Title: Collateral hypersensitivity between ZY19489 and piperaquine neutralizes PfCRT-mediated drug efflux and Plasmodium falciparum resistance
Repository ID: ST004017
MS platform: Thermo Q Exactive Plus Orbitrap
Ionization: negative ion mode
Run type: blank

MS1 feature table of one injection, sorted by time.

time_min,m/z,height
9.10,121.031,5.4e4
9.14,322.187,7.7e4
9.17,119.035,1.4e5
9.18,204.124,6.5e4
9.25,119.035,1.3e5
9.30,105.017,1.9e5
9.30,112.986,8.1e4
9.32,119.035,1.3e5
9.35,177.021,1.1e5
9.35,280.177,1.1e5
9.35,104.021,8.5e4
9.37,119.035,1.3e5
9.37,85.029,1.1e5
9.37,204.124,7.0e4
9.44,326.193,2.9e5
9.44,146.966,1.7e5
9.44,140.108,1.1e5
9.44,143.991,9.3e4
9.44,243.899,7.1e4
9.48,100.040,2.6e5
9.49,134.047,5.7e4
9.66,218.140,5.1e5
9.79,219.087,1.4e5
9.97,308.208,1.1e5
10.26,175.042,2.9e5
10.38,217.003,5.0e5
10.52,175.042,2.8e5
10.62,145.051,1.7e5
10.69,160.935,2.1e5
10.86,299.006,6.4e4
11.05,133.051,7.5e4
11.11,219.087,1.5e5
11.34,218.103,8.9e4
11.36,179.015,5.4e4
11.38,147.066,2.0e5
11.45,218.103,1.0e5
11.45,205.072,6.5e4
11.50,205.072,7.2e4
11.52,179.015,6.0e4
11.52,177.021,5.9e4
11.55,116.035,2.4e5
11.77,171.066,3.9e5
11.78,205.072,6.0e4
11.79,127.040,6.0e4
11.88,153.016,4.2e5
11.88,152.019,3.2e5
11.88,174.899,1.2e5
11.88,172.901,1.2e5
11.89,154.015,8.7e4
11.89,179.015,6.6e4
11.91,205.072,8.3e4
11.93,133.009,8.6e4
11.98,177.077,3.0e5
12.01,155.011,1.1e5
12.04,205.072,9.8e4
12.04,132.013,5.7e4
12.04,287.198,5.7e4
12.08,199.018,6.4e4
12.08,198.022,6.4e4
12.17,116.035,3.1e5
12.17,205.072,1.1e5
12.17,262.130,7.4e4
12.19,218.103,1.4e5
12.20,205.072,1.1e5
12.20,220.091,6.1e4
12.23,209.059,9.3e4
12.23,217.089,7.9e4
12.26,239.091,6.9e4
12.35,205.072,1.1e5
12.36,117.019,4.4e5
12.38,344.281,9.8e4
12.43,155.035,2.7e5
12.43,111.045,1.1e5
12.43,233.122,6.7e4
12.44,299.006,1.2e5
12.44,261.060,5.7e4
12.48,151.040,9.6e4
12.48,179.015,7.1e4
12.53,202.988,2.3e5
12.53,246.135,9.4e4
12.57,179.015,7.4e4
12.60,245.034,1.8e5
12.60,205.072,8.1e4
12.60,179.015,8.0e4
12.64,183.027,9.6e4
12.64,204.124,6.7e4
12.64,178.018,5.8e4
12.73,142.059,6.4e4
12.77,142.051,1.3e5
12.77,207.049,1.2e5
12.77,179.015,8.2e4
12.77,206.053,5.6e4
12.80,289.213,5.4e4
12.86,200.166,1.4e5
12.86,193.034,5.8e4
12.87,115.004,1.5e5
12.87,229.192,6.0e4
12.89,183.066,7.7e4
12.92,204.124,5.5e4
12.96,261.134,6.5e4
12.97,169.048,4.5e5
12.97,168.067,3.5e5
12.98,147.047,7.1e4
12.99,178.018,5.6e4
13.00,161.082,1.2e5
13.08,159.030,2.6e5
13.08,205.072,8.6e4
13.08,204.124,6.5e4
13.12,131.035,2.5e5
13.12,197.023,1.7e5
13.12,244.192,6.8e4
13.12,178.018,6.2e4
13.14,196.026,1.7e5
13.14,194.030,1.6e5
13.14,240.033,5.5e4
13.19,234.135,1.1e5
13.19,178.018,6.7e4
13.19,195.030,6.3e4
13.20,222.023,5.4e4
13.26,189.077,1.2e5
13.30,218.103,9.8e4
13.32,179.015,8.3e4
13.33,147.030,2.5e5
13.36,258.207,1.3e5
13.36,218.103,1.0e5
13.36,244.155,9.3e4
13.40,147.066,1.0e5
13.42,202.109,1.3e5
13.44,303.229,7.3e4
13.47,174.957,4.0e5
13.47,112.040,3.2e5
13.47,133.014,2.2e5
13.47,218.065,2.1e5
13.47,179.015,7.1e4
13.48,246.057,5.8e4
13.50,286.130,5.5e4
13.51,217.069,1.0e5
13.56,117.056,3.3e5
13.56,228.197,3.3e5
13.56,178.018,5.5e4
13.57,150.056,6.2e4
13.59,131.035,3.6e5
13.59,205.072,6.2e4
13.60,171.066,2.6e5
13.64,179.015,8.2e4
13.64,178.018,5.9e4
13.65,185.046,5.4e4
13.66,154.087,3.1e5
13.66,218.103,1.1e5
13.67,179.015,8.7e4
13.74,112.986,3.3e5
13.74,188.093,1.1e5
13.74,242.213,9.2e4
13.78,161.046,4.0e5
13.83,197.082,8.6e4
13.84,219.085,7.9e4
13.84,153.056,7.9e4
13.84,254.104,7.5e4
13.84,304.107,6.1e4
13.84,204.124,5.5e4
13.85,305.103,8.4e4
13.85,261.096,5.8e4
13.86,217.089,8.5e4
13.87,193.097,7.7e4
13.88,219.124,8.0e4
13.90,178.018,5.8e4
13.90,165.038,5.5e4
13.91,130.051,3.2e5
13.91,222.114,7.1e4
13.94,174.085,7.9e4
13.95,178.018,6.2e4
13.97,221.023,1.4e5
13.97,158.082,1.4e5
13.97,239.034,9.0e4
13.98,195.027,1.6e5
13.98,175.061,8.5e4
13.98,131.014,8.0e4
13.98,164.035,5.8e4
14.00,264.034,6.2e4
14.00,237.041,5.6e4
14.01,151.020,1.9e5
14.01,220.027,1.9e5
14.02,262.038,1.3e5
14.02,238.037,1.1e5
14.02,179.015,9.9e4
14.03,232.155,4.3e5
14.03,150.023,1.4e5
14.03,242.176,1.1e5
14.03,219.030,9.1e4
14.03,255.124,5.6e4
14.03,177.016,5.4e4
14.04,218.031,1.7e5
14.04,219.028,1.4e5
14.04,217.035,8.7e4
14.04,263.034,8.6e4
14.04,261.042,8.0e4
14.04,178.018,7.5e4
14.06,297.134,4.3e5
14.07,357.156,2.2e5
14.08,147.030,4.8e5
14.08,270.171,2.8e5
14.08,130.944,2.1e5
14.08,186.077,1.1e5
14.08,117.019,1.0e5
14.08,288.967,8.1e4
14.08,159.030,7.6e4
14.08,182.118,6.4e4
14.08,282.098,6.1e4
14.09,199.957,2.6e5
14.09,246.956,1.1e5
14.09,248.951,1.1e5
14.09,133.014,7.9e4
14.09,286.990,7.7e4
14.09,199.007,7.4e4
14.09,182.082,6.4e4
14.10,548.867,4.8e5
14.10,174.961,4.4e5
14.10,177.040,1.9e5
14.10,333.111,8.0e4
14.10,110.976,7.1e4
14.10,245.959,5.8e4
14.10,272.974,5.4e4
14.11,174.940,4.7e5
14.11,350.909,3.2e5
14.11,202.949,2.7e5
14.11,189.040,1.8e5
14.11,210.041,1.6e5
14.11,378.913,1.3e5
14.11,174.988,1.2e5
14.11,174.627,1.1e5
14.11,350.964,1.1e5
14.11,258.958,9.1e4
14.11,268.132,8.5e4
14.11,201.952,7.5e4
14.11,222.955,6.3e4
14.12,209.012,1.2e5
14.12,191.056,1.1e5
14.12,209.059,7.1e4
14.12,721.823,6.4e4
14.12,977.786,5.5e4
14.12,900.795,5.4e4
14.12,633.841,5.4e4
14.13,966.795,1.7e5
14.13,213.972,1.3e5
14.13,384.903,1.1e5
14.13,791.333,8.9e4
14.13,709.839,7.6e4
14.13,275.882,7.6e4
14.13,889.804,7.2e4
14.13,618.860,6.2e4
14.13,794.824,6.0e4
14.13,879.315,5.8e4
14.14,254.103,2.9e5
14.14,152.986,1.1e5
14.14,465.358,1.0e5
14.14,144.075,9.6e4
14.14,462.861,8.7e4
14.14,703.351,7.8e4
14.14,729.304,7.7e4
14.14,168.981,7.5e4
14.14,890.792,6.4e4
14.14,552.847,5.5e4
14.15,626.846,2.9e5
14.15,533.874,1.9e5
14.15,802.810,1.3e5
14.15,625.858,1.2e5
14.15,542.856,1.0e5
14.15,477.338,9.9e4
14.16,127.577,4.5e5
14.16,827.376,3.4e5
14.16,915.358,2.4e5
14.16,755.761,1.8e5
14.16,902.771,1.6e5
14.16,641.323,1.3e5
14.16,839.355,7.7e4
14.16,565.319,7.0e4
14.16,401.837,7.0e4
14.16,653.302,6.1e4
14.16,855.959,5.5e4
14.16,638.825,5.3e4
14.17,214.969,4.8e5
14.17,174.940,4.4e5
14.17,538.863,3.8e5
14.17,710.835,2.9e5
14.17,174.932,2.8e5
14.17,739.394,2.1e5
14.17,450.882,2.1e5
14.17,714.828,2.0e5
14.17,174.979,1.7e5
14.17,350.873,1.4e5
14.17,553.340,1.4e5
14.17,801.822,1.3e5
14.17,951.904,1.3e5
14.17,651.412,1.1e5
14.17,827.877,9.5e4
14.17,186.936,9.0e4
14.17,244.010,8.2e4
14.17,679.995,5.7e4
14.17,931.724,5.5e4
14.18,264.952,2.8e5
14.18,350.912,2.2e5
14.18,174.975,2.2e5
14.18,388.868,1.4e5
14.18,174.967,9.7e4
14.18,740.796,8.3e4
14.18,276.946,5.4e4
14.19,189.077,5.0e5
14.19,174.939,3.6e5
14.19,579.796,3.5e5
14.19,724.831,2.4e5
14.19,713.840,1.7e5
14.19,564.832,1.1e5
14.19,389.356,5.6e4
14.20,174.963,1.3e5
14.20,290.949,5.7e4
14.20,350.939,5.6e4
14.20,174.923,8.9e4
14.21,174.961,3.9e5
14.21,132.995,1.2e5
14.21,174.947,9.1e4
14.21,288.910,7.9e4
14.21,174.989,7.8e4
14.21,272.938,7.8e4
14.22,198.077,1.6e5
14.22,187.061,1.4e5
14.22,166.015,1.0e5
14.22,161.009,9.2e4
14.23,174.982,1.1e5
14.23,174.990,5.8e4
14.24,174.973,2.6e5
14.26,159.066,3.0e5
14.26,270.135,8.5e4
14.27,136.077,2.3e5
14.27,284.223,1.1e5
14.27,204.994,6.2e4
14.30,174.974,2.2e5
14.30,174.941,1.7e5
14.30,172.062,1.1e5
14.30,202.002,6.2e4
14.30,180.067,5.8e4
14.31,174.972,1.6e5
14.31,188.093,1.1e5
14.32,256.960,1.5e5
14.32,381.072,1.0e5
14.36,191.020,1.2e5
14.36,204.124,5.5e4
14.38,177.040,2.0e5
14.39,196.923,3.0e5
14.39,131.994,1.7e5
14.39,195.927,5.5e4
14.40,284.114,9.7e4
14.40,196.932,7.2e4
14.40,184.974,5.4e4
14.41,624.852,9.5e4
14.41,470.870,8.4e4
14.41,140.967,8.3e4
14.41,202.998,8.2e4
14.41,142.963,5.5e4
14.41,196.885,5.3e4
14.43,199.061,2.0e5
14.43,294.906,1.3e5
14.43,166.966,6.7e4
14.43,194.997,6.1e4
14.43,129.092,5.3e4
14.44,202.108,8.4e4
14.46,174.940,1.4e5
14.46,137.061,7.9e4
14.46,302.234,7.5e4
14.47,205.072,1.7e5
14.47,213.113,7.2e4
14.49,173.046,1.2e5
14.50,260.150,1.6e5
14.51,112.040,1.4e5
14.51,174.974,1.1e5
14.52,152.019,2.8e5
14.52,203.056,2.7e5
14.52,153.056,1.8e5
14.52,160.935,1.2e5
14.52,240.124,7.9e4
14.52,261.096,7.5e4
14.52,191.056,6.8e4
14.52,187.025,5.9e4
14.52,170.943,5.9e4
14.52,200.986,5.3e4
14.53,153.016,3.8e5
14.53,166.023,2.4e5
14.53,200.129,2.4e5
14.53,268.192,1.3e5
14.53,156.067,1.1e5
14.53,246.135,8.7e4
14.53,132.013,5.7e4
14.56,189.077,5.0e5
14.56,185.082,2.5e5
14.57,127.076,9.0e4
14.57,133.009,7.6e4
14.57,217.089,6.9e4
14.60,168.981,7.9e4
14.60,224.056,6.0e4
14.60,221.067,5.7e4
14.61,211.098,3.5e5
